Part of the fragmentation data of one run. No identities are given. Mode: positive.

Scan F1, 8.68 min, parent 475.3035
473.5593   16
473.3431   46
472.4209   17
438.3389   17
363.1663   43
356.1572   16
343.1285   18
339.2390   18
332.8179   24
308.1068   22
285.2119   17
282.1012   21
275.8715   17
253.0488   19
251.0928   16
251.0448   100
233.0337   15
198.8334   20
178.2224   18
159.1228   18
153.0707   15
132.9865   24

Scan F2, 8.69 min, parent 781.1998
781.1907   100
779.5110   47
779.0178   26
775.8491   24
737.5389   24
670.4548   25
662.7418   35
646.3460   26
640.9432   24
467.8465   25
423.2410   26
342.0124   25
319.1136   24
311.1817   29
302.0649   25
285.1278   25
252.8667   24
225.0439   43
203.0314   26
158.9697   29
124.0861   26
123.0904   31

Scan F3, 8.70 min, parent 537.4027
535.2313   75
497.3565   69
465.2633   69
369.2015   98
355.1816   62
347.1666   73
277.0631   67
276.1098   64
225.1686   64
221.1134   77
217.0536   64
207.0728   67
199.0807   62
197.9786   67
186.0889   91
185.1274   97
155.1041   92
137.0755   92
129.9883   100
127.0748   86
103.8571   86
90.9738   67

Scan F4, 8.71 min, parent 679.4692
679.4637   100
677.9540   12
677.7865   12
677.5739   10
677.4425   21
676.4902   10
662.5016   10
632.3214   9
631.3659   11
630.4660   10
608.4196   10
543.4520   11
532.4655   11
496.2729   10
481.0124   12
422.7543   12
421.2783   12
406.2269   12
341.1924   10
297.8392   10
165.0879   10
151.1292   14

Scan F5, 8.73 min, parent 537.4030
535.5074   73
534.8705   70
489.3245   100
415.7899   72
391.2322   73
374.3150   70
369.2071   97
357.0861   89
316.7967   78
287.1517   72
282.2722   66
278.8850   64
226.9484   67
226.0477   77
217.0952   64
202.1648   69
186.0928   64
164.9218   70
156.9439   70
151.0633   84
129.9834   70
118.0427   67

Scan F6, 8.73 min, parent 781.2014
779.5195   49
778.8636   44
712.9657   41
662.5123   40
539.9503   41
467.7870   42
447.7191   48
355.0741   65
341.0147   66
330.1949   41
300.0554   58
282.0515   69
281.0500   45
269.2413   41
264.9023   51
225.0463   100
223.0668   42
206.8267   45
185.1384   45
155.0670   44
149.0437   89
62.9067   40

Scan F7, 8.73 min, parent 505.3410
503.3686   85
502.0684   64
501.3685   71
480.3102   76
467.3300   63
457.3213   85
420.7722   69
393.1960   71
387.3297   71
369.3183   69
333.7741   80
316.1842   68
275.8851   59
271.1486   75
237.1109   69
225.0135   88
202.1563   59
186.8865   68
184.8906   66
174.1518   69
172.1170   100
129.9902   81

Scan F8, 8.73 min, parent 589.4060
589.3999   100
587.5366   25
587.3961   19
533.3156   20
527.8328   21
477.2696   22
474.3285   20
409.1407   24
404.0679   24
365.1648   22
337.1643   22
323.1229   24
306.1560   61
289.1393   23
273.0363   20
250.0997   53
233.0797   29
231.1239   21
231.0978   21
229.1252   24
164.1024   22
118.9700   23

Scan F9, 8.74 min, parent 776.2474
430.0771   37
418.0250   24
371.0978   34
360.0232   27
359.0249   32
358.0780   24
357.0674   56
356.0732   30
355.0722   97
341.0165   52
301.0563   56
299.0571   100
286.9932   36
286.0203   29
286.0006   30
285.0071   39
281.0527   49
267.0088   34
223.0651   41
207.0341   60
179.0207   31
167.0629   25

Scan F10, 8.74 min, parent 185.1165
172.1156   40
171.0966   32
170.0867   100
170.0644   64
169.0884   41
168.0806   44
166.0714   37
157.0711   42
156.0603   65
155.0521   42
145.0888   41
141.0703   41
131.0695   50
129.0728   39
126.0338   40
121.0938   41
118.9656   38
116.9682   34
105.0736   36
103.0535   45
99.9734   47
98.9611   43

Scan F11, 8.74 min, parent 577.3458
577.3474   39
577.3372   38
575.3823   46
574.9164   26
538.3560   28
537.4097   24
499.4051   27
443.2998   25
411.1358   24
409.1482   34
337.1387   30
332.1979   25
277.2024   24
242.9581   35
240.9560   100
224.9359   29
222.9480   23
186.9507   27
173.0635   25
168.9401   44
95.0894   25
71.9000   27

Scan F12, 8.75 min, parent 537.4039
535.8233   48
535.3643   46
534.3868   42
495.3448   52
474.7298   47
427.7780   48
370.3361   46
369.2105   100
354.0535   45
300.0450   42
284.1342   49
268.0308   43
255.7473   43
215.0880   40
193.1164   40
172.1194   47
169.0780   47
162.8553   42
159.1004   42
155.0297   56
133.0945   46
128.9574   46

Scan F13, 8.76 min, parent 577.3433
537.3586   24
525.3204   21
466.1566   20
418.2485   27
411.1409   44
409.1425   53
383.1924   21
375.4169   24
375.2241   22
283.2358   23
243.9539   23
242.9607   24
242.9532   26
240.9581   100
222.9499   27
196.9465   20
179.1831   21
170.9412   24
168.9375   21
168.8606   21
148.1124   27
122.0989   20

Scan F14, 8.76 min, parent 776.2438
771.1448   35
663.9265   36
561.3675   38
537.3954   68
371.1014   54
361.0307   32
359.6932   32
359.0319   59
357.0789   56
355.0726   100
299.0595   70
286.0149   55
285.0099   51
283.0538   55
281.0497   46
267.0013   47
265.0123   43
226.0505   35
225.0730   34
223.0645   46
149.0483   53
112.8739   31

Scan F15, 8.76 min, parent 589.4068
587.4175   48
534.3500   42
533.3293   43
507.9765   39
478.2611   51
477.2789   100
389.2669   35
309.0801   41
307.1680   49
306.1665   80
306.1201   42
299.1459   34
289.1373   95
253.0142   34
250.0960   95
247.1975   36
247.1756   34
246.1878   40
231.0968   54
191.1261   54
123.1126   35
110.9432   43

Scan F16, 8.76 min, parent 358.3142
345.3038   20
343.2870   32
342.2758   100
338.2210   19
329.2478   21
328.2711   26
315.2617   19
311.6983   16
256.1740   20
244.1762   25
240.0959   16
238.0710   23
228.1380   18
218.1667   22
217.1390   15
194.0857   18
187.9763   17
186.0520   17
174.0945   22
151.1072   15
135.1158   23
48.0145   24

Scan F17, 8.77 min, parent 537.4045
534.7181   24
529.1318   28
524.3401   24
494.3560   24
491.4308   29
461.4118   28
437.2108   24
411.1113   29
394.1987   27
385.2757   24
369.2058   100
368.9127   34
339.2503   26
296.1756   28
295.1831   24
283.1386   25
282.2820   26
226.9161   32
193.9609   28
188.0690   31
133.1014   29
108.0857   28

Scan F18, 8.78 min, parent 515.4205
515.4221   22
513.8111   24
513.3967   24
448.2791   23
373.2989   23
361.2023   30
347.2556   25
331.2225   24
327.2645   20
275.8795   24
200.1464   33
159.1255   24
145.0119   25
144.0178   26
143.0175   100
140.1450   31
133.0325   23
120.9339   20
117.0198   24
115.0224   25
104.9950   31
84.0289   24

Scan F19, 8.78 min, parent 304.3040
302.2831   5
288.1439   20
275.1457   23
263.1095   29
262.1559   21
246.1223   26
241.2290   20
219.8249   17
213.2559   31
212.2364   100
212.2021   9
204.8534   23
203.0882   24
194.1911   22
160.1162   25
157.0161   21
147.0925   29
140.0037   16
128.9755   20
98.0957   21
95.9549   6
91.0561   53

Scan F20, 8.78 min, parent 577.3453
575.4178   32
575.3829   26
575.3265   19
533.4486   18
487.3258   18
411.1466   32
410.1645   16
409.1426   54
286.3055   21
281.1428   17
273.1742   16
243.9630   16
242.9604   68
241.9644   26
240.9606   100
188.9403   25
188.1455   15
168.9386   41
160.1061   15
113.0114   17
109.1227   15
109.1061   16

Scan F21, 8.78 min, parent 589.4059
587.4106   62
569.4363   28
533.3297   84
522.4414   30
503.2684   25
478.2659   52
477.2625   35
421.2029   49
419.2748   26
366.1464   32
365.1520   38
309.0754   43
306.1622   58
291.9333   28
289.1342   60
251.1087   25
250.0968   100
247.1806   26
233.1068   27
233.0701   42
195.1352   31
128.9348   27

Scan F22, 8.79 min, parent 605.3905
603.3959   31
602.4694   28
595.2358   14
581.3909   18
570.8525   15
566.5571   15
549.6870   28
539.3865   23
538.3873   100
537.4785   20
537.3951   74
504.8949   15
430.7924   24
369.2053   16
291.1925   19
288.2299   19
276.9968   18
261.0935   18
249.1729   14
232.9580   14
185.1436   15
163.1196   16

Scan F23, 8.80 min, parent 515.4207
512.4084   13
471.3571   12
429.3266   15
329.3195   14
250.1666   19
229.1971   16
220.2261   15
173.1338   13
161.0280   47
153.0977   14
146.0177   15
145.0162   28
144.0194   43
143.0154   100
142.9531   15
142.8889   15
133.0323   24
115.0204   73
105.0016   34
100.9467   13
80.9559   12
72.9602   15

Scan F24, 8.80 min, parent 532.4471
529.4567   15
529.4076   17
529.3658   12
473.2430   12
369.2087   23
344.2205   11
306.2230   13
289.1241   12
260.1421   13
243.2049   12
234.9883   12
216.9892   15
213.1045   11
180.1486   13
161.0300   20
145.0117   13
144.0193   27
143.0166   100
133.0300   12
116.0207   13
115.0202   29
105.0014   21

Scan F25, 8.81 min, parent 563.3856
561.4563   33
561.3876   100
561.2983   30
559.4491   33
550.3164   28
527.7951   32
523.4193   37
520.2775   31
495.5819   29
455.2032   30
425.6682   43
425.4424   33
382.4131   38
364.3885   34
316.8031   36
310.1502   43
302.0164   30
282.2649   38
203.1249   33
160.8472   31
155.1064   45
105.0714   45

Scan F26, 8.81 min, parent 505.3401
505.3347   100
503.8171   19
503.4291   14
503.3223   13
502.4249   19
490.4733   16
486.2377   15
444.3555   14
415.7038   14
413.2686   16
406.9086   18
359.6889   16
323.1258   16
314.1942   14
277.0031   14
266.9465   19
261.1285   12
247.8705   18
203.1589   17
199.0888   16
196.9882   18
189.1594   13

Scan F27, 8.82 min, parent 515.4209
513.3993   16
478.4571   13
382.1964   13
307.1570   13
303.1657   14
273.1771   14
226.1219   14
225.0876   14
191.1822   16
178.1692   13
173.1312   14
161.0270   21
145.0145   46
143.0158   100
133.0318   38
120.9643   13
118.8525   16
115.0224   81
106.0119   13
105.0002   61
95.0872   15
89.0069   28

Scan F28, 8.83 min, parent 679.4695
679.4604   100
677.9374   11
677.4614   25
662.2035   12
622.3994   12
571.4272   10
522.7819   11
456.2228   12
438.2720   10
416.9301   14
368.2702   15
364.1796   11
283.2588   12
258.1844   12
204.1302   10
202.1276   13
178.1639   10
164.1045   13
163.1269   12
160.9835   14
147.0826   10
135.1179   10

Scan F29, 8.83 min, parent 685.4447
683.6341   35
683.5977   38
683.4832   31
683.4308   100
683.3937   31
662.4596   49
645.3850   37
645.3524   37
627.4103   38
552.3351   38
443.2485   37
442.8212   36
389.2899   35
385.3103   40
382.0201   33
345.1849   35
341.1404   40
326.2566   33
287.1320   37
283.1583   39
274.2173   42
261.1349   31

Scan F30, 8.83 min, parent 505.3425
505.3364   100
503.3550   33
502.4182   29
485.2945   26
467.3319   24
459.3186   27
451.0132   26
418.2397   25
399.2804   24
396.2438   30
387.3484   29
384.3264   30
380.2405   35
365.1830   24
343.1099   26
265.9718   23
242.1879   26
239.1651   27
220.1611   28
199.0944   25
191.1849   33
111.0437   23

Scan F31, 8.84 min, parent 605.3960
603.8901   28
603.5630   24
603.4510   22
603.3969   71
602.4756   38
570.8660   27
551.3907   30
539.3920   67
538.3956   85
537.3862   100
493.4795   25
370.3509   22
301.1453   24
289.0868   22
287.2758   23
205.1866   23
204.1473   22
172.0226   22
165.8428   37
159.1177   24
143.0055   25
109.1039   33

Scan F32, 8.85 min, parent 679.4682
679.4583   100
677.5560   29
677.4489   69
676.4760   22
567.3416   17
563.3790   16
551.3350   20
503.2960   15
485.2785   15
439.2097   27
364.1541   15
301.0668   16
293.1491   17
243.1777   18
229.1917   16
186.0957   23
180.1330   18
166.0895   20
143.0202   17
127.0369   20
122.0529   15
117.0867   22

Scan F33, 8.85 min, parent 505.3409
505.3346   100
503.4235   15
503.3364   21
502.4301   18
501.5249   15
438.1900   15
408.7063   16
400.0853   15
366.3564   16
350.2705   16
329.1869   16
329.1616   21
313.1904   15
273.0727   19
227.1774   15
216.0936   17
205.0903   21
196.0959   18
154.8863   15
135.0836   16
124.0842   17
50.9572   19

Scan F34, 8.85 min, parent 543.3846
543.3898   27
541.8439   20
541.4326   47
541.3901   20
541.3437   19
540.3919   100
540.1450   20
486.7923   20
473.4002   20
423.1847   26
275.0661   20
267.9661   22
253.9715   26
247.2010   20
222.9910   23
198.8704   26
186.9791   24
180.9487   23
162.9394   19
153.9983   22
146.9359   20
121.1005   19

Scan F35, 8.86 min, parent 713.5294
710.4973   93
709.4684   77
702.4141   68
691.4695   100
686.4752   98
656.5581   75
619.3620   68
577.3820   84
538.3656   86
537.3778   91
507.2932   86
460.3272   84
402.2898   68
373.1610   77
242.1143   82
220.2031   80
198.1329   87
197.9453   71
191.1938   87
155.0572   73
109.1000   86
97.1068   73

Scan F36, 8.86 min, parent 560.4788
560.4744   61
558.4672   89
557.4357   79
552.9216   60
517.3324   65
516.5812   100
503.4790   100
488.8715   60
484.4414   88
474.3620   75
473.3327   67
446.2299   67
393.2318   98
359.1315   84
352.3596   60
300.0110   67
265.1618   65
259.2448   60
255.1115   84
242.1700   84
213.1690   58
125.0393   82

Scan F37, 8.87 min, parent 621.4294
621.4230   67
619.4489   20
619.4068   20
582.3411   18
579.3297   37
578.3368   23
577.3380   26
511.2519   19
415.1455   13
412.1564   15
411.1487   27
410.1403   23
409.1494   56
243.9571   12
242.9578   100
240.9604   86
224.9495   18
222.9452   17
170.9338   16
168.9370   28
109.0066   13
69.9907   13

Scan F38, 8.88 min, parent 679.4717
677.9193   24
677.5056   28
677.4705   100
677.4395   45
677.1008   25
676.4794   25
672.0142   23
635.4949   25
623.3812   41
621.4744   26
621.4347   30
613.4428   25
519.5443   28
511.2531   27
496.3372   27
496.2973   23
413.2741   23
399.1387   25
235.0563   27
217.1894   26
197.1146   25
165.0576   27

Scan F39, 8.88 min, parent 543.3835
543.3870   22
541.4507   35
541.3998   60
541.1913   23
540.3842   100
513.9387   15
431.2355   20
365.2643   16
353.1523   18
329.1055   24
289.2199   17
226.1109   15
219.0029   21
214.1554   18
212.1620   20
179.1862   18
164.9320   20
153.8922   22
148.1157   16
139.0049   17
123.1195   17
102.0439   19

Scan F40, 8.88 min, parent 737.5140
735.4941   100
735.4608   100
735.3701   47
728.6176   49
666.7465   70
647.4517   50
605.4487   49
539.4102   50
537.3921   94
526.3668   66
460.2935   61
390.2422   61
294.2067   56
293.1323   47
226.9436   55
226.1797   55
205.0922   49
181.1149   51
167.1147   54
147.1194   49
135.1138   51
116.9620   49

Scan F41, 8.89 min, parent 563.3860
561.3937   100
561.3417   43
559.3978   35
484.3572   35
448.2671   31
441.2692   33
429.7147   30
415.2620   31
365.3887   25
337.2991   27
323.9781   31
317.1577   25
311.3188   27
299.3075   28
282.0378   28
269.1397   27
240.1420   26
159.0853   29
139.0726   31
122.0900   28
110.1041   35
107.0803   26

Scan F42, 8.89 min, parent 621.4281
621.4195   100
619.4382   13
619.4180   12
619.3973   12
619.3872   13
580.3248   15
579.3307   30
578.3348   30
577.3333   37
537.3875   13
413.1260   13
412.1454   18
411.1393   24
410.1548   12
409.1448   19
243.9630   11
242.9573   52
241.9597   12
240.9559   77
224.9479   13
170.9354   9
90.0478   10

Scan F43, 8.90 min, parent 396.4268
394.3427   82
394.2618   39
393.4007   50
380.3107   56
379.3255   40
379.2596   43
341.3613   88
340.3561   100
326.1815   44
294.2878   48
270.0515   46
269.2115   48
250.1288   40
245.2144   48
229.8123   46
200.1984   50
198.1353   40
172.1089   50
167.9359   51
160.1086   56
158.9698   46
102.0959   50

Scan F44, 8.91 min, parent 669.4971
669.4986   74
667.7676   24
667.4108   26
667.3918   28
538.3940   25
537.3961   100
514.4924   26
483.4641   31
480.3140   28
440.1870   26
311.2866   26
284.2615   25
259.1193   27
256.0464   26
245.2362   27
202.0853   24
179.1750   24
178.1481   26
158.0977   29
153.9856   24
124.0817   28
95.1067   39

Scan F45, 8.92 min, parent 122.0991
107.0715   43
106.0651   100
106.0406   18
93.0546   14
92.0513   15
59.9228   13

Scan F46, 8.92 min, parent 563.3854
561.5272   26
561.3888   100
560.3912   26
552.8828   29
527.8204   32
503.2321   40
497.2672   24
476.3482   28
462.1812   24
452.4728   37
423.8922   31
414.4145   31
389.1958   28
337.3793   25
313.2072   29
309.1382   26
264.0927   24
261.8206   26
229.0977   24
220.8262   24
200.1490   35
193.1577   25

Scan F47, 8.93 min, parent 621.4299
619.4525   26
619.4108   37
618.4672   13
580.3358   20
579.3254   45
578.3350   26
577.3376   53
455.1864   16
454.1960   13
433.8708   11
412.1627   15
411.1455   39
409.1458   29
244.9514   11
243.9611   20
242.9556   89
241.9639   18
240.9592   100
222.9495   22
187.9542   14
186.9484   24
168.9363   31

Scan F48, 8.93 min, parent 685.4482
683.6032   39
683.5280   47
683.4216   100
682.4454   39
666.4719   39
629.3614   42
621.3965   46
575.2877   40
537.4016   68
525.8583   48
516.3130   41
504.3490   37
430.2881   41
429.9373   40
367.2360   39
331.1751   53
286.2211   42
243.1212   49
191.0254   40
190.0886   45
168.9976   59
121.1001   47

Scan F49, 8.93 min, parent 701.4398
701.4351   29
699.6931   31
699.4936   49
699.2194   33
698.4219   42
646.3724   100
646.3610   91
645.3618   36
623.4039   28
608.3935   28
537.4236   29
497.2736   36
399.2686   29
391.1969   34
382.4249   29
366.4088   28
366.3745   45
355.0687   34
254.2596   29
230.2046   27
226.9531   29
113.1531   29

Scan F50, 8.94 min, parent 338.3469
334.8002   58
303.3084   71
276.1397   100
262.1786   68
262.1560   71
256.2569   82
253.1758   60
241.1426   90
240.2348   65
226.0925   61
224.1366   68
214.2016   63
210.0911   60
149.1369   79
135.1159   68
122.1011   58
121.0960   55
111.1258   100
111.0775   58
109.1062   82
93.0644   66
57.0720   97

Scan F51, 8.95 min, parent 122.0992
122.0952   27
120.0771   23
108.0733   12
107.0729   100
106.0664   41
105.9896   16
94.0693   13
93.0682   14
77.0800   19

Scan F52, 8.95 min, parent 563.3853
563.3787   100
561.8677   9
561.6413   14
561.3771   36
560.3873   16
556.7466   8
526.4161   10
524.4042   7
507.4207   9
497.2895   7
492.2787   11
465.9764   13
461.2454   7
456.7341   9
421.3765   10
354.3421   8
339.1626   8
261.2191   9
200.1409   7
184.9759   10
122.0989   7
76.0334   9

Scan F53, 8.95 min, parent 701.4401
701.4327   54
699.7048   34
699.4761   30
698.9930   34
698.4918   33
665.4816   29
646.3616   66
645.3605   100
538.4256   30
537.3922   33
497.2724   26
389.2357   29
367.3777   30
324.9788   30
312.2891   26
301.1701   29
294.9269   29
239.0948   27
227.1921   30
226.9501   46
209.1229   32
177.1562   28

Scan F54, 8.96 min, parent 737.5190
735.9915   27
735.4907   100
735.0719   27
733.4216   25
721.9911   40
703.3896   29
702.4240   26
700.0101   25
669.4152   24
666.4524   29
539.3908   24
491.3032   23
439.2359   23
366.2761   31
289.0908   25
265.9614   34
262.1721   23
246.1099   31
243.9260   29
192.1442   27
186.1308   29
158.9625   29

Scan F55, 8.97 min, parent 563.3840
561.5660   45
561.3873   100
560.3691   46
559.8962   43
538.9889   57
525.3209   51
521.3506   43
501.3597   48
463.9081   44
421.1765   46
404.2720   44
389.2122   50
334.2907   64
312.2364   43
281.0997   49
257.0573   63
229.1012   67
228.9626   51
226.9507   45
193.0834   58
156.9439   60
123.0862   52

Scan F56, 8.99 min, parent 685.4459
683.4405   94
648.2870   75
634.4151   73
621.3945   69
573.3051   64
571.3433   64
497.2640   100
496.2587   67
451.4162   73
440.9733   66
439.2947   88
435.2245   67
414.1482   77
411.2815   67
357.2218   64
322.2651   69
317.1548   80
265.9564   70
221.0900   75
207.0359   72
123.8448   75
98.9315   98

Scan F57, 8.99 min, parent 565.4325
563.3712   100
562.4092   18
539.8259   14
487.3106   14
479.0160   13
410.1602   14
397.2400   14
395.1958   13
389.2675   15
356.8758   16
316.2658   15
313.2151   17
312.3562   14
295.1152   18
288.1477   16
274.1426   15
226.9493   79
184.8949   13
174.0101   13
158.9612   52
122.0971   16
119.0461   15

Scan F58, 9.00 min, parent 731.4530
687.4429   19
686.4451   39
676.3820   43
675.3766   60
660.3258   15
643.3574   15
621.3000   17
620.3310   31
620.3132   29
619.3130   100
615.3881   22
615.3457   16
559.2732   26
469.2133   54
457.3259   15
381.2203   18
379.2022   15
357.0711   15
322.8656   16
266.9635   15
233.0768   15
158.9651   20

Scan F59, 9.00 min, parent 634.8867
632.9272   24
632.6027   27
632.4385   24
631.4175   29
594.4067   24
567.2499   19
565.4500   29
565.4180   24
545.3521   20
497.2706   18
495.2865   18
481.2663   19
389.7231   29
385.2021   20
357.1428   30
327.1246   27
226.9489   95
185.8867   19
166.1254   30
158.9652   100
126.0652   20
122.0903   27

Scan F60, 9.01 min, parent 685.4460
683.4373   100
681.4224   71
663.5391   73
639.5812   70
631.6081   67
616.3602   76
613.3892   75
496.2668   87
466.8546   71
452.3732   73
437.2331   81
424.2179   70
387.2360   79
384.1372   89
359.2077   75
356.0836   76
303.1845   68
226.9524   71
208.0226   75
189.0153   73
151.9677   70
97.0658   86

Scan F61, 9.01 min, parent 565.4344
563.4584   16
563.3779   100
562.3655   21
546.3063   15
533.8459   14
521.3611   13
451.2944   16
424.2794   13
413.4041   13
412.8337   13
384.2932   15
362.8722   13
332.6742   14
310.3094   18
282.2842   18
244.1382   13
227.1328   13
226.9518   74
208.1317   17
203.1145   13
161.0222   16
158.9642   54

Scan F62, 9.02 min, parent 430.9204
429.2296   33
374.2159   28
369.2466   36
361.2626   34
349.1992   30
339.1892   33
328.1591   33
321.1733   33
315.1525   28
306.2245   50
250.1770   28
245.1125   38
244.0915   32
226.9507   100
221.0342   33
200.0570   36
158.9710   73
156.0803   27
137.0969   31
129.9905   38
109.0940   29
93.0742   32

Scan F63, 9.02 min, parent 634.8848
632.9278   43
598.8951   32
565.4357   55
564.3063   28
551.7206   28
551.3046   35
536.4519   27
514.8285   33
449.3010   35
433.3837   30
349.7871   28
345.8969   27
311.2849   39
294.1046   31
265.9666   28
253.8801   33
252.0472   35
226.9495   100
158.9641   55
156.9468   28
145.9631   27
145.1107   33

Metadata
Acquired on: maXis
Study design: A library of known pharmacologically active compounds was pooled by plate row and analysed by LC-MS/MS to build reference spectra for a spectral library. Each run holds a pool of compounds from one library stock plate, with no biological comparison.
Sample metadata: dose: 10 µM; extract: methanol; run type: standard
Study: NIH Pharmacologically Active Library
Repository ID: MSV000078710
